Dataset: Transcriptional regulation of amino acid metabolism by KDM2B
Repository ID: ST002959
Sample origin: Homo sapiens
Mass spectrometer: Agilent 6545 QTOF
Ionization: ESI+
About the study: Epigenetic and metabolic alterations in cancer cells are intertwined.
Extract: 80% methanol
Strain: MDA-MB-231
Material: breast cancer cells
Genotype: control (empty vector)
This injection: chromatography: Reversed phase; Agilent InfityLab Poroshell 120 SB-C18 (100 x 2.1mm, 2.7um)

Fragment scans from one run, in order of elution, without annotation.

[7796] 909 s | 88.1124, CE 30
mass	INTENSITY
88.1123	1000
72.9989	44
70.0657	224
60.0818	22
56.0502	14

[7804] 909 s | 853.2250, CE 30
mass	INTENSITY
428.1182	125
427.1196	1000
409.1069	275
333.0770	127
129.1025	41
121.0289	271
86.0970	47

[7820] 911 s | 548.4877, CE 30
mass	INTENSITY
475.4007	79
435.3347	64
433.3508	51
420.3433	80
419.3404	535
379.2670	139
377.2895	112
364.2772	135
363.2764	1000
361.2617	52
255.1085	57
199.0448	132
149.0593	52
57.0709	64

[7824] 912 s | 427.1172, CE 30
mass	INTENSITY
427.1187	586
409.1064	542
333.0752	435
301.2945	195
283.2811	221
121.0290	1000
117.0737	550
99.0630	479
97.0472	200
85.1018	504
75.0271	539
71.0863	773
61.0112	210
57.0710	555

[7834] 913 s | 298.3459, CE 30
mass	INTENSITY
298.3459	1000
284.0324	7
283.0507	7
282.0503	12
249.1470	16
97.1017	6
83.0862	6
73.0402	18
69.0707	6
57.0707	6

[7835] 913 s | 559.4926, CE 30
mass	INTENSITY
489.4193	138
434.3605	148
433.3569	778
393.2867	43
391.3050	73
378.2928	140
377.2894	1000
375.2720	56
237.1343	85
197.0674	85
181.0705	101
156.9992	223
141.0041	51

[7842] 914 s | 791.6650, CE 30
mass	INTENSITY
755.0081	283
129.1025	354
120.0813	444
99.8694	281
89.0605	316
86.0970	1000
84.0813	504
72.0818	430
70.0657	704
56.0503	367

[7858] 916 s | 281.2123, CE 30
mass	INTENSITY
221.1795	137
220.1784	1000
219.1747	132
164.1152	68
73.0402	54

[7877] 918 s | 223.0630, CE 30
mass	INTENSITY
223.0629	148
164.1156	44
163.1110	1000
149.0233	94
148.0481	63
73.0403	91
57.0710	49

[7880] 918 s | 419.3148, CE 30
mass	INTENSITY
149.0233	770
85.1018	555
71.0863	1000
57.0709	439

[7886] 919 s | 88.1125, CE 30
mass	INTENSITY
72.9988	177
70.0657	1000
60.0818	79
56.0502	70

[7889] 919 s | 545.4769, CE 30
mass	INTENSITY
489.4178	115
434.3602	88
433.3570	778
393.2875	49
391.3059	85
378.2921	124
377.2895	1000
375.2742	86
363.2761	103
237.1336	83
197.0670	86
181.0702	99
156.9991	234
138.9884	47

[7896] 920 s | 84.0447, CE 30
mass	INTENSITY
84.0447	1000
71.9525	15
56.0503	214
55.0552	278

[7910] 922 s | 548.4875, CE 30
mass	INTENSITY
475.4014	62
435.3280	73
433.3602	44
420.3362	84
419.3404	523
417.3190	40
379.2654	116
377.2906	95
364.2768	118
363.2764	1000
361.2613	68
255.1077	56
199.0449	151
57.0706	43

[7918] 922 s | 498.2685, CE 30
mass	INTENSITY
324.1177	70
323.1121	869
295.1174	63
219.1742	40
205.1228	61
203.0545	955
175.0607	58
149.0595	472
107.0492	1000
83.0496	43
57.0710	90

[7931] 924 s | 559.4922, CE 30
mass	INTENSITY
489.4182	129
434.3591	127
433.3565	802
393.2885	41
391.3056	84
378.2922	146
377.2892	1000
375.2738	67
237.1346	88
197.0652	78
181.0707	113
156.9977	215
141.0027	44
138.9872	42

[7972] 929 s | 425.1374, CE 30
mass	INTENSITY
425.1418	666
355.2620	41
332.0979	53
331.0954	402
122.0316	41
121.0291	1000

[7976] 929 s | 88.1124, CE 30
mass	INTENSITY
72.9988	161
70.9433	57
70.0657	1000
60.0818	77
56.0502	63

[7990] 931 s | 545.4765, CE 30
mass	INTENSITY
489.4190	92
434.3511	103
433.3570	708
393.2865	53
391.3063	67
378.2915	113
377.2894	1000
375.2741	68
363.2762	77
237.1342	70
197.0649	78
181.0705	101
156.9993	209
138.9882	58

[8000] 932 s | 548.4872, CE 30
mass	INTENSITY
475.4012	61
435.3265	59
420.3437	77
419.3399	536
417.3181	59
379.2674	132
377.2899	100
364.2766	121
363.2762	1000
361.2602	71
255.1083	62
199.0454	142
107.0497	46
57.0709	52

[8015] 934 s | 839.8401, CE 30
mass	INTENSITY
385.7347	354
357.3543	1000
315.3073	564
301.2903	540
129.1025	626
120.0813	474
117.0738	672
86.0970	792
71.0863	639
70.0779	277
60.9800	330

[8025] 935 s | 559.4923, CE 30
mass	INTENSITY
489.4182	130
434.3596	140
433.3568	789
393.2884	42
391.3055	79
378.2924	135
377.2895	1000
375.2737	72
237.1347	89
197.0654	86
181.0708	101
156.9979	208
141.0027	45
138.9875	44

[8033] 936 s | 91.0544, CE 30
mass	INTENSITY
91.0544	1000
77.0410	68
73.0463	102
72.0814	54
65.0396	125
59.0310	119
58.0341	15
57.0472	6

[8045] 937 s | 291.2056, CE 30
mass	INTENSITY
220.1781	70
219.1746	1000
163.1128	94
83.0863	47
69.0706	50
57.0709	41

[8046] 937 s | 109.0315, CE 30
mass	INTENSITY
81.0707	407
80.0503	173
79.0550	206
69.0707	103
67.0551	1000

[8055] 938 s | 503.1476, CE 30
mass	INTENSITY
503.1536	617
410.1125	61
409.1064	432
121.0291	1000

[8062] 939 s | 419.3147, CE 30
mass	INTENSITY
149.0232	742
85.1018	543
71.0863	1000
57.0709	431

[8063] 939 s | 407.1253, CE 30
mass	INTENSITY
361.1190	128
351.1267	51
337.1133	113
336.1240	545
334.1105	144
320.0987	58
319.1004	395
318.1150	89
316.1001	211
220.1784	96
219.1749	1000
188.9592	69
145.9540	46

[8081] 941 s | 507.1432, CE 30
mass	INTENSITY
490.1383	193
489.1311	1000

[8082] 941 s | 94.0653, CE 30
mass	INTENSITY
94.0657	1000
91.9702	11
87.9103	10
67.0552	49
61.0293	22
60.0359	15
55.0552	11
53.0394	34

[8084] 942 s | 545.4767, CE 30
mass	INTENSITY
489.4174	103
434.3591	105
433.3565	735
393.2874	56
391.3061	70
378.2922	119
377.2892	1000
375.2740	68
363.2759	105
237.1348	71
197.0652	93
181.0705	89
156.9978	222
138.9873	45

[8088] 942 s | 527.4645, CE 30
mass	INTENSITY
434.3511	47
433.3492	323
391.3054	52
378.2938	126
377.2900	1000
375.2734	106
237.1347	48
197.0650	111
181.0705	147
172.9927	65
171.0136	58
156.9993	576
141.0040	122
138.9884	145

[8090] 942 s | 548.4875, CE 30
mass	INTENSITY
475.4008	65
435.3280	74
420.3363	84
419.3401	545
417.3179	59
379.2679	124
377.2908	91
364.2773	125
363.2764	1000
361.2615	60
255.1085	62
199.0453	133
149.0598	53
57.0708	64

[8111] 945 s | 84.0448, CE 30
mass	INTENSITY
84.0447	1000
56.0503	219
55.0552	243

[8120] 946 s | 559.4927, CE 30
mass	INTENSITY
489.4180	120
434.3589	125
433.3563	776
393.2867	48
391.3054	78
378.2919	141
377.2891	1000
375.2737	67
237.1346	91
197.0651	79
181.0707	108
156.9977	224
141.0027	47
138.9871	43

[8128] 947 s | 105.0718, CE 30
mass	INTENSITY
105.0704	197
91.0568	1000
90.0605	58
73.0462	514
72.0498	70
60.0819	166

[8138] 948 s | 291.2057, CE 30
mass	INTENSITY
220.1783	71
219.1749	1000

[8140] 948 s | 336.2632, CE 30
mass	INTENSITY
220.1783	81
219.1748	1000

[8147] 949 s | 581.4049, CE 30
mass	INTENSITY
220.1783	66
219.1749	1000

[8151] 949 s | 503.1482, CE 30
mass	INTENSITY
503.1533	659
410.1131	60
409.1063	432
377.2891	85
156.9994	50
121.0291	1000

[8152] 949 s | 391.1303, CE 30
mass	INTENSITY
351.1261	120
338.1132	44
337.1076	342
320.1028	118
319.1007	1000
275.1102	97
149.0233	176
100.1122	57

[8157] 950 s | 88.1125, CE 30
mass	INTENSITY
72.9989	130
70.0657	1000
69.8852	85
60.0818	72
56.0502	44

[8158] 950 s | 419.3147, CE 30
mass	INTENSITY
149.0233	721
85.1018	540
71.0863	1000
57.0709	436

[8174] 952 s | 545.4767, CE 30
mass	INTENSITY
489.4179	92
434.3594	99
433.3566	720
393.2886	49
391.3058	81
378.2922	115
377.2893	1000
375.2731	65
363.2760	101
237.1345	74
197.0653	82
181.0708	98
156.9977	221
138.9870	60

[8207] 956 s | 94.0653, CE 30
mass	INTENSITY
94.0657	1000
71.9571	12
67.0552	55
63.8976	13
61.0293	18
53.0394	29

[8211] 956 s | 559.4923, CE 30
mass	INTENSITY
489.4178	119
434.3590	118
433.3563	782
393.2874	45
391.3055	84
378.2918	137
377.2891	1000
375.2736	73
237.1344	94
197.0650	81
181.0705	110
156.9975	235
141.0041	51
138.9869	51

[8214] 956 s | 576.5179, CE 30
mass	INTENSITY
455.2620	1000
338.7632	511
216.7608	486
149.0233	749
126.8452	500

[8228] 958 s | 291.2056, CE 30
mass	INTENSITY
220.1785	73
219.1749	1000

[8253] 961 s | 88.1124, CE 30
mass	INTENSITY
72.9987	82
70.0657	1000
69.8902	75
60.0818	72
56.0502	49

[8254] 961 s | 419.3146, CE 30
mass	INTENSITY
149.0233	646
85.1018	524
71.0863	1000
57.0709	441

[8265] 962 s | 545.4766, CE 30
mass	INTENSITY
489.4181	107
434.3593	107
433.3567	775
393.2872	70
391.3062	78
378.2921	144
377.2894	1000
375.2738	72
363.2763	100
237.1344	76
197.0651	80
181.0706	102
156.9977	236
138.9870	57

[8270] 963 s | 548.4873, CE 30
mass	INTENSITY
475.4022	71
435.3279	73
420.3362	89
419.3403	521
417.3179	69
379.2677	120
377.2911	57
364.2768	144
363.2764	1000
361.2606	72
345.2650	45
255.1082	43
199.0447	113
57.0706	54

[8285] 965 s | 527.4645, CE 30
mass	INTENSITY
433.3569	302
393.2870	58
391.3060	78
378.2915	143
377.2894	1000
375.2745	98
237.1338	59
197.0674	103
181.0703	146
172.9927	82
171.0134	72
156.9992	579
141.0039	114
138.9882	131

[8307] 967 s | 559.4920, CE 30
mass	INTENSITY
489.4179	124
434.3591	124
433.3563	785
393.2867	44
391.3052	77
378.2917	138
377.2891	1000
375.2743	69
237.1343	78
197.0647	78
181.0704	103
156.9992	207
141.0039	44
138.9883	49

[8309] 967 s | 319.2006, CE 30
mass	INTENSITY
220.1784	85
219.1749	1000

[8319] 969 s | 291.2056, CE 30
mass	INTENSITY
220.1785	63
219.1749	1000

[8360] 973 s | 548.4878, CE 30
mass	INTENSITY
475.4030	60
435.3279	62
420.3359	78
419.3405	517
379.2673	132
377.2889	63
364.2770	125
363.2764	1000
361.2549	63
345.2652	68
199.0449	103
181.0355	55
107.0492	49
57.0709	59

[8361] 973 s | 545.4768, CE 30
mass	INTENSITY
489.4186	104
434.3592	108
433.3565	750
393.2878	57
391.3059	84
378.2920	128
377.2893	1000
375.2736	78
363.2761	101
237.1344	69
197.0650	86
181.0705	98
156.9976	221
138.9886	56

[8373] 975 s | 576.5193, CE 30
mass	INTENSITY
501.1364	662
455.2620	854
304.3289	647
118.1224	646
109.1014	1000
69.0707	717
67.0552	614

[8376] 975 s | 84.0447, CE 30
mass	INTENSITY
84.0455	1000
82.1172	16
56.0503	215
55.0553	319
53.0394	19
